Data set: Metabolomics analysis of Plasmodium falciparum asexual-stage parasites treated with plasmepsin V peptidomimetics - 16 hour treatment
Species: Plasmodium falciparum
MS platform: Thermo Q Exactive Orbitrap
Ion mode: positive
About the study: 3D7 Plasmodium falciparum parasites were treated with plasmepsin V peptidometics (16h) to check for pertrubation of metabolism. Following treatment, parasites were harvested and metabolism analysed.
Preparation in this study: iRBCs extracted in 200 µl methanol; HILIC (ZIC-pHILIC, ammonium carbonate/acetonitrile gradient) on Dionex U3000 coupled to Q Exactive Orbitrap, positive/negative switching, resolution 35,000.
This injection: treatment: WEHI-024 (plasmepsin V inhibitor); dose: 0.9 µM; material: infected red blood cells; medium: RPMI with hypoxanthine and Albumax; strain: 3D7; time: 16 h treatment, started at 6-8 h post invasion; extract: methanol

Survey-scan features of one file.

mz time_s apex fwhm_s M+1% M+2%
831.810 487 1.6e5 111 - -
194.084 487 5.9e4 5 - -
499.827 487 5.2e4 15 - -
131.118 487 4.4e4 10 - -
717.330 487 3.6e4 13 - -
230.139 487 3.6e4 18 - -
340.326 488 7.8e4 10 26 -
592.797 488 6.0e4 4 - -
373.232 488 5.1e4 8 - -
442.901 489 2.6e5 111 - -
685.828 489 1.3e5 100 - -
1220.719 489 1.0e5 32 - -
614.809 489 9.6e4 35 - -
361.139 489 8.9e4 17 - -
128.970 489 8.5e4 9 - -
612.835 489 6.7e4 14 - -
297.921 489 6.4e4 12 - -
790.320 489 5.5e4 7 - -
601.846 489 1.2e5 105 - -
128.936 489 1.1e5 10 - -
636.792 489 8.1e4 41 - -
128.972 489 7.6e4 20 - -
227.138 489 7.5e4 14 - -
1011.267 489 5.7e4 18 - -
453.237 489 5.5e4 18 - -
706.337 489 5.3e4 10 - -
227.219 489 5.2e4 9 - -
244.263 489 4.9e4 17 - -
832.310 489 4.6e4 13 - -
259.165 489 4.5e4 12 - -
874.303 489 4.2e4 12 - -
770.309 489 4.2e4 18 - -
884.792 490 3.1e5 116 - -
129.957 490 1.5e5 107 - -
244.081 490 7.4e4 9 - -
475.873 490 4.9e4 11 - -
145.097 490 4.7e4 8 - -
590.855 491 1.2e5 55 - -
1063.747 491 8.3e4 17 - -
300.204 491 8.3e4 13 - -
